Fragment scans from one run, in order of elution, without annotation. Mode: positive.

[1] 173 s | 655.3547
MZ <- c(106.065, 146.103, 331.210, 337.103, 338.107, 458.704, 556.102, 644.869, 652.251, 652.336, 652.842, 653.204, 653.362, 655.349)
i <- c(5, 5, 5, 9, 23, 5, 5, 5, 5, 9, 10, 5, 8, 100)

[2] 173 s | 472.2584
MZ <- c(89.057, 133.083, 134.088, 155.098, 177.111, 182.089, 199.126, 221.141, 243.158, 433.244, 469.252, 470.252, 470.318, 472.257)
i <- c(12, 60, 13, 26, 25, 11, 14, 19, 11, 13, 11, 25, 11, 100)

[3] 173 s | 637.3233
MZ <- c(243.136, 343.163, 344.174, 345.174, 468.248, 469.254, 470.254, 512.242, 513.242, 514.245, 633.852, 635.296, 635.364, 637.323)
i <- c(2, 21, 39, 8, 2, 10, 4, 7, 4, 2, 2, 2, 2, 100)

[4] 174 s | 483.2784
MZ <- c(89.055, 126.090, 133.084, 166.079, 182.091, 188.110, 196.105, 210.117, 221.136, 326.121, 361.184, 362.198, 386.704, 481.282)
i <- c(27, 18, 45, 24, 25, 14, 33, 19, 12, 16, 100, 24, 12, 12)

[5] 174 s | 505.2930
MZ <- c(133.083, 160.991, 166.085, 177.112, 188.099, 197.012, 210.115, 267.059, 285.065, 286.065, 295.047, 313.057, 314.062, 459.133)
i <- c(24, 11, 23, 11, 11, 13, 10, 29, 46, 10, 100, 98, 11, 23)

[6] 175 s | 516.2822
MZ <- c(89.051, 188.101, 216.082, 233.084, 276.151, 307.166, 308.159, 411.140, 411.212, 505.299, 513.279, 513.784, 514.271, 516.283)
i <- c(3, 3, 3, 4, 3, 3, 3, 3, 3, 4, 3, 4, 5, 100)

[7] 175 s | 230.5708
MZ <- c(105.029, 106.033, 145.016, 149.057, 150.061, 160.989, 163.024, 178.999, 181.035, 197.011, 207.053, 215.021, 217.015, 225.066)
i <- c(100, 10, 5, 29, 13, 20, 18, 22, 10, 34, 22, 29, 3, 11)

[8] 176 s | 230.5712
MZ <- c(105.030, 106.036, 145.015, 149.055, 150.057, 160.989, 163.027, 179.001, 180.003, 181.037, 197.010, 207.051, 215.022, 225.061)
i <- c(100, 7, 10, 21, 18, 16, 17, 23, 9, 24, 34, 12, 53, 16)

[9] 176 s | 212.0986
MZ <- c(105.029, 149.057, 150.060)
i <- c(28, 100, 10)

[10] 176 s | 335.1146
MZ <- c(105.030, 197.011, 215.020, 230.070, 231.070, 232.062, 267.051, 285.066, 303.133, 313.055)
i <- c(4, 3, 3, 100, 9, 2, 5, 7, 2, 2)

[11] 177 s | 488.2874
MZ <- c(178.097, 179.100, 184.109, 196.107, 197.109, 233.080, 345.147, 361.194, 470.271, 474.358, 475.355, 486.227, 486.265, 488.288)
i <- c(16, 2, 4, 65, 7, 2, 3, 3, 3, 24, 2, 2, 2, 100)

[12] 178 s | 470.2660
MZ <- c(126.087, 166.086, 180.093, 226.142, 233.071, 273.165, 344.173, 344.968, 345.181, 346.129, 346.184, 468.246, 468.286, 470.265)
i <- c(1, 1, 1, 1, 1, 1, 1, 1, 24, 2, 6, 1, 1, 100)

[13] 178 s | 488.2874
MZ <- c(178.107, 180.107, 184.105, 196.106, 197.107, 277.100, 308.925, 364.142, 401.202, 443.207, 474.357, 485.210, 485.309, 488.287)
i <- c(4, 4, 9, 55, 9, 2, 2, 3, 3, 2, 16, 5, 3, 100)

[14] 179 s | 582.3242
MZ <- c(89.055, 124.079, 133.081, 155.097, 177.111, 199.128, 303.167, 567.633, 571.330, 579.303, 579.351, 579.863, 580.350, 582.324)
i <- c(15, 7, 21, 7, 9, 12, 6, 6, 6, 10, 9, 6, 16, 100)

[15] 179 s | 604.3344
MZ <- c(87.038, 133.083, 180.100, 210.114, 232.128, 298.163, 303.177, 571.319, 593.337, 593.855, 601.859, 602.306, 602.360, 604.334)
i <- c(4, 5, 7, 2, 3, 2, 2, 3, 8, 4, 6, 2, 9, 100)

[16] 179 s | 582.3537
MZ <- c(87.040, 89.054, 133.084, 164.103, 175.095, 177.111, 221.137, 265.166, 305.179, 337.096, 564.261, 577.250, 579.353, 579.841)
i <- c(27, 57, 73, 34, 21, 100, 82, 31, 22, 19, 19, 22, 35, 25)

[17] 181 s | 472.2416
MZ <- c(168.106, 180.101, 181.104, 227.799, 263.088, 303.170, 304.173, 317.118, 345.171, 347.160, 348.169, 430.170, 469.273, 472.243)
i <- c(12, 84, 7, 7, 11, 100, 9, 11, 7, 46, 6, 8, 8, 54)

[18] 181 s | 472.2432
MZ <- c(168.102, 180.101, 181.104, 249.157, 273.172, 293.179, 294.188, 303.167, 328.177, 347.163, 348.162, 469.255, 470.267, 472.245)
i <- c(22, 100, 25, 11, 11, 17, 13, 48, 11, 63, 23, 13, 15, 78)

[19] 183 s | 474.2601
MZ <- c(152.105, 168.100, 180.099, 181.104, 293.187, 303.172, 305.186, 326.152, 328.150, 347.162, 348.163, 472.241, 474.261)
i <- c(2, 6, 100, 13, 4, 3, 31, 6, 2, 3, 2, 3, 47)

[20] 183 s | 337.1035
MZ <- c(126.090, 224.058, 255.112, 317.156, 324.141, 325.137, 326.158, 326.659, 327.161, 335.189, 337.105)
i <- c(10, 5, 3, 4, 2, 3, 100, 36, 9, 4, 97)

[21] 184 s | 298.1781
MZ <- c(83.080, 126.088, 127.091, 149.056, 152.072, 166.082, 180.099, 211.123, 225.141, 268.165, 271.136, 275.183, 285.159, 298.178)
i <- c(30, 100, 17, 6, 4, 12, 6, 8, 4, 6, 5, 5, 13, 44)

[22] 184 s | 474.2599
MZ <- c(102.066, 126.091, 144.075, 180.100, 181.105, 293.191, 295.244, 305.186, 306.188, 326.157, 326.660, 331.143, 459.893, 474.261)
i <- c(5, 6, 5, 100, 8, 6, 5, 22, 5, 14, 17, 5, 7, 40)

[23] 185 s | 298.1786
MZ <- c(83.081, 107.044, 126.089, 127.089, 147.040, 163.076, 180.097, 191.102, 219.100, 271.090, 271.149, 285.159, 290.141, 298.179)
i <- c(30, 11, 100, 17, 8, 18, 10, 37, 36, 12, 8, 15, 8, 27)

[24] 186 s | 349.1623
MZ <- c(83.082, 126.090, 201.065, 223.122, 277.161, 285.179, 288.093, 289.933, 303.186, 318.113, 330.259, 347.153, 347.184, 349.161)
i <- c(12, 8, 10, 7, 7, 21, 8, 8, 7, 7, 8, 9, 14, 100)

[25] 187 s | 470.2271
MZ <- c(137.063, 157.068, 163.078, 203.048, 211.145, 224.081, 241.120, 302.122, 345.142, 346.144, 442.274, 467.260, 468.178, 470.230)
i <- c(10, 7, 8, 7, 13, 9, 8, 9, 100, 12, 9, 10, 10, 46)

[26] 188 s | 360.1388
MZ <- c(117.047, 140.048, 155.117, 157.048, 163.073, 176.058, 189.051, 255.102, 283.087, 285.047, 316.141, 326.152, 342.123, 360.136)
i <- c(11, 13, 12, 12, 19, 14, 11, 11, 67, 11, 35, 15, 14, 100)

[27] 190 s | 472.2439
MZ <- c(126.090, 162.093, 166.083, 287.138, 293.178, 329.149, 330.133, 346.127, 347.113, 347.158, 412.174, 469.310, 470.259, 472.245)
i <- c(5, 6, 7, 11, 5, 5, 7, 5, 7, 12, 5, 6, 11, 100)

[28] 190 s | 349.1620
MZ <- c(109.097, 127.091, 179.104, 181.043, 204.173, 233.082, 271.106, 289.157, 297.153, 319.106, 330.245, 331.195, 347.148, 349.163)
i <- c(3, 3, 3, 3, 2, 5, 2, 5, 3, 4, 3, 4, 3, 100)

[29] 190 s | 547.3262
MZ <- c(185.101, 272.148, 297.161, 298.170, 314.115, 337.103, 338.108, 378.109, 422.244, 423.258, 545.305, 545.347, 545.771, 547.332)
i <- c(9, 9, 12, 11, 10, 44, 17, 10, 31, 10, 17, 10, 9, 100)

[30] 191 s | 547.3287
MZ <- c(180.098, 225.137, 271.151, 272.149, 297.162, 298.166, 337.106, 338.101, 421.235, 422.243, 423.246, 424.255, 545.307, 547.327)
i <- c(4, 3, 3, 14, 5, 24, 15, 3, 4, 21, 9, 3, 9, 100)

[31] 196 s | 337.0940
MZ <- c(89.053, 131.970, 137.057, 155.084, 169.021, 177.144, 189.076, 225.145, 243.175, 261.151, 303.117, 335.183, 335.226, 335.258)
i <- c(5, 6, 7, 5, 5, 5, 7, 6, 6, 6, 5, 100, 23, 8)

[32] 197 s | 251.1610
MZ <- c(97.986, 135.113, 138.983, 149.066, 173.130, 227.035, 233.151, 235.064, 238.071, 251.160)
i <- c(7, 8, 5, 11, 6, 7, 7, 6, 6, 100)

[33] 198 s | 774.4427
MZ <- c(180.097, 182.108, 240.109, 357.179, 456.256, 475.953, 545.180, 564.266, 634.379, 649.360, 650.356, 723.544, 771.446, 774.441)
i <- c(10, 8, 9, 45, 9, 9, 8, 9, 9, 41, 10, 8, 8, 100)

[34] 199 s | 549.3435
MZ <- c(180.098, 188.108, 224.109, 299.176, 300.182, 301.186, 337.103, 338.122, 424.264, 425.264, 515.190, 547.288, 547.340, 549.344)
i <- c(3, 4, 3, 14, 20, 4, 7, 5, 4, 12, 3, 6, 9, 100)

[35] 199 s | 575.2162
MZ <- c(141.091, 180.100, 261.108, 262.106, 305.182, 335.206, 337.105, 338.111, 339.112, 366.136, 452.295, 555.204, 572.359, 573.293)
i <- c(4, 18, 19, 3, 7, 4, 100, 29, 4, 7, 3, 3, 4, 4)

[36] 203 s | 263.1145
MZ <- c(261.110, 263.114)
i <- c(100, 29)

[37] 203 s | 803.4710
MZ <- c(166.084, 180.101, 209.127, 303.170, 305.184, 387.215, 499.291, 500.297, 501.308, 511.294, 512.298, 513.304, 514.310, 803.465)
i <- c(12, 27, 19, 31, 29, 10, 54, 18, 31, 100, 27, 70, 13, 41)

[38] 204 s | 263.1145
MZ <- c(261.109, 263.114)
i <- c(100, 23)

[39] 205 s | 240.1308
MZ <- c(105.029, 106.033, 117.087, 123.041, 163.073, 164.076)
i <- c(20, 2, 14, 3, 100, 9)

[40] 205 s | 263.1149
MZ <- c(261.109, 263.115)
i <- c(100, 35)

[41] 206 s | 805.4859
MZ <- c(180.099, 209.125, 305.189, 306.187, 388.221, 468.242, 501.309, 513.308, 514.307, 593.340, 594.339, 599.386, 802.424, 803.421)
i <- c(47, 29, 39, 11, 8, 12, 41, 100, 24, 26, 10, 9, 8, 8)

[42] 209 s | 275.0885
MZ <- c(81.063, 83.045, 95.083, 99.982, 161.129, 185.094, 193.080, 221.023, 224.015, 229.136, 230.086, 265.172, 273.161, 275.090)
i <- c(11, 5, 5, 9, 5, 4, 5, 7, 5, 6, 7, 7, 7, 100)

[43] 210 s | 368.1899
MZ <- c(75.049, 100.106, 121.053, 123.034, 131.083, 132.005, 149.083, 188.143, 308.163, 317.095, 322.187, 341.111, 366.133, 368.187)
i <- c(10, 10, 9, 9, 8, 12, 9, 8, 26, 9, 9, 9, 37, 100)

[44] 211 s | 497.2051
MZ <- c(142.083, 182.056, 189.127, 202.062, 237.134, 259.094, 261.113, 317.135, 377.160, 437.176, 438.182, 489.130, 495.175, 495.300)
i <- c(31, 26, 38, 27, 36, 52, 52, 70, 62, 100, 43, 28, 28, 40)

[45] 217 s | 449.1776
MZ <- c(105.035, 133.060, 325.145, 329.108, 333.088, 384.209, 413.301, 413.330, 415.240, 429.247, 429.286, 447.214, 447.245, 449.179)
i <- c(2, 3, 2, 2, 12, 2, 2, 2, 2, 2, 3, 3, 2, 100)

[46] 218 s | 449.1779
MZ <- c(105.028, 149.023, 149.057, 193.084, 237.073, 329.216, 411.290, 412.296, 413.304, 428.284, 429.301, 446.313, 447.302, 449.179)
i <- c(8, 12, 37, 14, 6, 6, 9, 6, 6, 7, 17, 13, 9, 100)

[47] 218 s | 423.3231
MZ <- c(132.118, 168.103, 254.172, 255.173, 257.193, 290.223, 326.151, 384.869, 387.303, 405.306, 406.311, 407.182, 421.262, 423.320)
i <- c(12, 21, 10, 11, 44, 11, 10, 11, 30, 100, 27, 10, 23, 44)

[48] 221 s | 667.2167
MZ <- c(80.048, 180.098, 243.123, 337.105, 338.103, 353.102, 354.102, 375.240, 409.176, 538.591, 605.302, 642.330, 664.375, 665.379)
i <- c(8, 5, 5, 53, 10, 100, 20, 6, 4, 4, 5, 4, 8, 5)

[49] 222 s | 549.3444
MZ <- c(132.076, 134.095, 180.099, 181.104, 245.164, 257.165, 258.167, 291.175, 305.185, 306.188, 337.104, 424.260, 547.363, 549.343)
i <- c(2, 3, 100, 12, 6, 65, 15, 2, 37, 11, 9, 9, 6, 21)

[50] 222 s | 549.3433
MZ <- c(134.089, 180.101, 181.103, 245.166, 257.164, 258.170, 305.186, 306.189, 337.104, 424.264, 547.329, 549.347)
i <- c(3, 100, 13, 4, 90, 10, 43, 11, 6, 4, 4, 18)

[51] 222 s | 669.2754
MZ <- c(143.067, 337.107, 338.120, 339.114, 353.100, 353.148, 354.108, 435.163, 549.226, 609.251, 610.257, 665.817, 667.243, 669.274)
i <- c(6, 56, 10, 6, 78, 7, 6, 7, 7, 22, 8, 7, 8, 100)

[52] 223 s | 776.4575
MZ <- c(180.101, 181.104, 303.170, 305.183, 306.181, 353.096, 357.178, 359.196, 360.200, 482.263, 484.280, 485.286, 486.296, 776.463)
i <- c(41, 5, 5, 15, 5, 2, 3, 11, 3, 5, 100, 25, 5, 8)

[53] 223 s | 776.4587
MZ <- c(180.100, 181.102, 303.176, 305.184, 306.186, 359.195, 360.203, 484.281, 485.284, 486.285, 487.298, 776.454)
i <- c(45, 4, 3, 18, 3, 12, 3, 100, 30, 5, 2, 6)

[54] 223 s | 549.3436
MZ <- c(134.098, 179.113, 180.099, 181.101, 245.171, 257.164, 258.171, 305.185, 306.185, 337.103, 424.260, 425.277, 534.336, 547.354)
i <- c(5, 3, 100, 10, 4, 91, 11, 46, 9, 7, 5, 5, 3, 14)

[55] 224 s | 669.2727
MZ <- c(337.103, 337.197, 338.109, 353.099, 354.100, 429.189, 502.072, 549.236, 550.236, 609.200, 609.256, 610.257, 649.515, 669.272)
i <- c(76, 6, 18, 73, 13, 5, 4, 11, 5, 7, 22, 9, 6, 100)

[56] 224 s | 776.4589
MZ <- c(180.100, 181.102, 182.106, 305.185, 306.190, 359.194, 472.284, 484.281, 485.283, 486.283, 776.455)
i <- c(53, 8, 4, 19, 5, 10, 4, 100, 39, 5, 8)

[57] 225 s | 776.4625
MZ <- c(180.101, 305.188, 359.202, 472.290, 484.218, 484.282, 485.287, 486.280, 487.295, 635.305, 653.286, 657.289, 773.481, 776.460)
i <- c(34, 12, 7, 5, 5, 100, 25, 7, 5, 4, 5, 5, 5, 7)

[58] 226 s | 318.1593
MZ <- c(120.078, 126.087, 139.106, 150.058, 168.097, 170.012, 180.101, 181.104, 206.043, 222.041, 224.057, 242.071, 243.071, 305.187)
i <- c(3, 4, 2, 4, 2, 2, 100, 10, 9, 4, 8, 11, 4, 3)

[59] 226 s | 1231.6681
MZ <- c(331.133, 349.143, 367.156, 385.143, 456.218, 457.219, 510.227, 511.233, 635.313, 636.315, 637.315, 641.328, 1229.657, 1231.667)
i <- c(3, 7, 5, 3, 7, 2, 13, 3, 28, 11, 4, 3, 7, 100)

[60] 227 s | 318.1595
MZ <- c(105.029, 123.109, 149.054, 150.015, 180.100, 181.106, 206.049, 210.036, 224.058, 237.135, 242.071, 273.183, 305.183, 318.158)
i <- c(3, 3, 3, 5, 100, 9, 21, 3, 13, 3, 12, 3, 4, 12)

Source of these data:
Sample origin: Homo sapiens
MS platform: maXis
This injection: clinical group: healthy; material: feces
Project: DrugMetabolism
